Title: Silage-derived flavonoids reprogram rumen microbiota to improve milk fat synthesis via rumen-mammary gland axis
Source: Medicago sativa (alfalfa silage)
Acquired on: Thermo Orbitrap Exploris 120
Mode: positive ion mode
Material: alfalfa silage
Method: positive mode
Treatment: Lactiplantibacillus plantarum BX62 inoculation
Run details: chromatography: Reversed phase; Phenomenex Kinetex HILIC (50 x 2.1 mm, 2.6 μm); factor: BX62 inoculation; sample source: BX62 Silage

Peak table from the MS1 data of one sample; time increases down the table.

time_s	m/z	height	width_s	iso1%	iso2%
206	292.1769	1.3e6	3	-	-
207	135.1167	6.0e6	3	12	-
207	945.5050	4.6e6	3	50	16
207	119.0854	4.0e6	3	-	-
207	109.1010	3.3e6	4	-	-
207	606.2574	3.0e6	3	39	-
207	976.4195	2.2e6	3	61	-
207	287.2366	2.0e6	3	-	-
207	228.2320	2.0e6	4	-	-
207	343.2228	2.0e6	3	-	-
207	423.1624	1.4e6	6	-	-
207	421.3312	1.4e6	2	-	-
207	133.1010	7.1e6	5	11	-
207	293.1358	6.4e6	3	15	-
207	249.1460	4.9e6	4	14	-
207	173.1323	2.5e6	5	-	-
207	244.2269	2.4e6	4	-	-
207	292.1901	1.8e6	3	-	-
207	490.3173	1.7e6	7	35	-
207	967.4874	1.4e6	4	-	-
207	347.0761	1.4e6	3	-	-
207	787.1712	1.3e6	5	39	-
207	288.1802	1.3e6	3	-	-
208	398.2691	4.2e6	4	-	-
208	137.0959	3.7e6	4	-	-
208	350.1999	2.6e6	3	-	-
208	362.2324	2.5e6	4	28	-
208	799.1714	2.5e6	4	44	-
208	267.1569	2.3e6	4	-	-
208	713.1712	1.3e6	3	-	-
208	327.1779	3.6e6	4	19	-
208	305.2321	2.7e6	3	-	-
208	343.1874	1.3e6	3	-	-
208	328.2125	3.9e6	3	20	-
208	315.1589	2.9e6	3	22	-
208	448.2361	2.6e6	8	22	-
208	663.2654	1.6e6	4	46	-
208	277.1409	1.6e6	5	-	-
209	354.2635	3.7e6	5	20	-
209	345.2269	3.7e6	10	-	-
209	444.3319	3.6e6	4	29	-
209	237.1484	3.4e6	4	15	-
209	219.1742	3.3e6	6	22	-
209	329.1018	2.8e6	3	-	-
209	478.2653	1.5e6	7	30	-
209	1105.5786	3.7e6	3	64	21
209	329.0654	2.1e6	2	-	-
210	466.2644	8.5e6	3	24	-
210	293.1721	7.9e6	3	17	-
210	235.1690	4.5e6	5	12	-
210	414.2846	2.4e6	5	22	-
210	487.1942	2.1e6	3	-	-
210	350.2899	1.6e6	4	-	-
210	392.2283	1.4e6	5	-	-
210	482.3472	1.4e6	5	-	-
210	444.2599	3.2e6	14	-	-
210	353.1572	2.8e6	3	-	-
210	285.2059	1.6e6	7	-	-
210	288.2167	1.4e6	3	-	-
210	1127.5614	1.3e6	4	52	-
210	913.2735	1.3e6	3	-	-
210	479.2614	8.2e6	2	26	-
210	193.1221	7.0e6	3	16	-
210	246.1698	5.8e6	3	-	-
210	175.1115	3.7e6	3	-	-
210	311.1827	3.1e6	6	-	-
210	272.1853	2.6e6	2	-	-
210	165.1272	2.0e6	3	-	-
210	147.1166	1.7e6	3	-	-
211	360.2379	4.4e6	4	-	-
211	435.2278	2.7e6	3	32	-
211	265.1797	2.6e6	6	-	-
211	381.1675	2.1e6	5	-	-
211	299.0918	1.8e6	3	-	-
211	797.4303	1.7e6	4	53	-
211	683.1352	1.6e6	2	44	-
211	416.3847	1.3e6	35	-	-
211	299.1828	8.1e6	3	14	-
211	315.0477	4.9e6	4	-	-
211	819.4135	4.4e6	3	57	25
211	959.5241	3.2e6	4	55	-
211	471.3464	1.8e6	4	-	-
211	277.2006	1.8e6	3	-	-
212	396.2170	8.3e6	2	34	-
212	297.1306	5.6e6	3	14	-
212	287.2216	4.5e6	6	17	-
212	269.2111	3.7e6	3	24	-
212	458.2745	3.4e6	5	24	-
212	549.1364	2.6e6	5	34	-
212	344.2217	2.0e6	2	-	-
212	241.1797	1.7e6	4	-	-
212	478.3163	1.7e6	5	-	-
212	376.1792	1.7e6	3	-	-
212	313.1055	1.6e6	3	-	-
212	233.1898	1.5e6	6	-	-
212	543.2413	1.4e6	3	-	-
212	316.0568	1.4e6	4	-	-
212	325.1780	1.4e6	3	-	-
212	259.1899	1.4e6	3	-	-
212	981.5060	1.4e6	4	-	-
212	779.4202	1.3e6	3	-	-
212	384.2384	2.7e6	3	22	-
212	408.2359	2.3e6	8	-	-
212	215.1641	1.6e6	4	-	-
212	309.1095	1.5e6	2	-	-
212	381.1883	1.5e6	17	-	-
212	957.5394	1.3e6	3	47	-
212	281.1355	1.3e6	10	-	-
213	293.1359	9.3e6	3	17	-
213	274.2011	2.5e6	3	-	-
213	235.1327	1.8e6	4	-	-
213	363.3105	5.7e6	10	22	-
213	315.0861	5.1e6	3	14	-
213	432.2414	3.9e6	8	26	-
213	309.2788	3.7e6	4	22	-
213	273.0756	3.5e6	3	-	-
213	339.1781	2.8e6	4	-	-
213	256.1905	2.2e6	4	-	-
213	424.2696	1.8e6	4	-	-
213	361.0912	1.5e6	5	-	-
213	260.2584	1.4e6	4	-	-
213	401.2664	1.3e6	5	-	-
213	396.2724	4.0e6	4	21	-
213	327.2894	3.6e6	3	22	-
213	345.2998	2.3e6	7	-	-
213	298.1438	2.2e6	3	-	-
213	356.2792	1.8e6	5	-	-
213	497.1439	1.8e6	3	-	-
213	347.0755	1.7e6	3	-	-
213	338.2683	1.5e6	3	-	-
214	291.2678	4.0e6	4	23	-
214	683.1620	3.0e6	3	44	-
214	262.2375	1.4e6	4	-	-
214	239.2004	7.8e6	3	17	-
214	295.1669	5.8e6	3	16	-
214	143.1065	3.5e6	6	-	-
214	274.2374	2.1e6	3	-	-
214	309.1676	1.8e6	7	-	-
214	135.1167	1.7e6	3	-	-
214	409.2197	1.6e6	9	-	-
214	425.2507	1.5e6	6	-	-
214	1061.5163	1.4e6	4	-	-
215	325.2736	4.8e6	13	24	-
215	361.2948	4.8e6	12	20	-
215	289.2526	4.4e6	10	22	-
215	399.2508	3.0e6	10	21	-
215	955.2842	2.2e6	3	51	-
215	290.2118	1.3e6	5	-	-
215	541.1891	3.3e6	4	29	-
215	341.2682	2.8e6	21	25	-
215	337.1986	2.7e6	7	-	-
215	233.1170	2.4e6	3	-	-
215	249.1849	2.2e6	6	-	-
215	307.0940	1.9e6	3	-	-
215	285.0759	1.7e6	3	-	-
215	629.2959	1.6e6	2	43	-
215	205.1221	1.5e6	4	-	-
215	456.3324	1.5e6	6	34	-
215	647.2717	1.4e6	5	-	-
215	536.2335	1.3e6	4	-	-
215	215.1066	1.2e6	3	-	-
215	323.2580	5.8e6	6	24	-
215	462.2699	3.3e6	11	28	-
215	397.2347	2.3e6	4	-	-
215	286.0457	1.7e6	3	-	-
215	404.2291	1.6e6	3	-	-
215	302.1955	1.3e6	3	-	-
216	269.1729	4.8e6	4	-	-
216	333.1332	3.9e6	3	21	-
216	229.1797	2.6e6	3	-	-
216	376.2149	1.4e6	3	-	-
216	413.2509	3.0e6	5	23	-
216	323.2196	2.8e6	8	-	-
216	805.4339	2.8e6	3	42	-
216	363.2060	2.3e6	3	-	-
216	519.3071	2.1e6	3	29	-
216	197.1170	1.7e6	5	-	-
216	359.2789	1.3e6	8	-	-
217	543.1836	7.5e6	3	32	-
217	342.2273	4.8e6	6	19	-
217	915.4581	2.0e6	3	52	-
217	559.1579	1.8e6	3	35	-
217	538.2284	7.9e6	3	31	-
217	83.0854	4.8e6	140	-	-
217	343.2842	3.7e6	14	-	-
217	239.1641	2.0e6	6	-	-
217	179.1429	1.8e6	3	-	-
217	392.2287	1.6e6	3	-	-
217	364.2152	4.6e6	2	17	-
217	287.2369	3.4e6	5	27	-
217	293.1723	3.2e6	3	-	-
217	257.1742	1.6e6	6	-	-
217	975.5167	1.5e6	3	48	-
217	266.1386	1.4e6	3	-	-
217	275.1862	1.4e6	3	-	-
218	297.1672	8.8e6	3	16	-
218	201.1637	3.1e6	3	-	-
218	379.2245	2.6e6	3	-	-
218	377.2303	2.2e6	7	-	-
218	167.1428	2.1e6	3	-	-
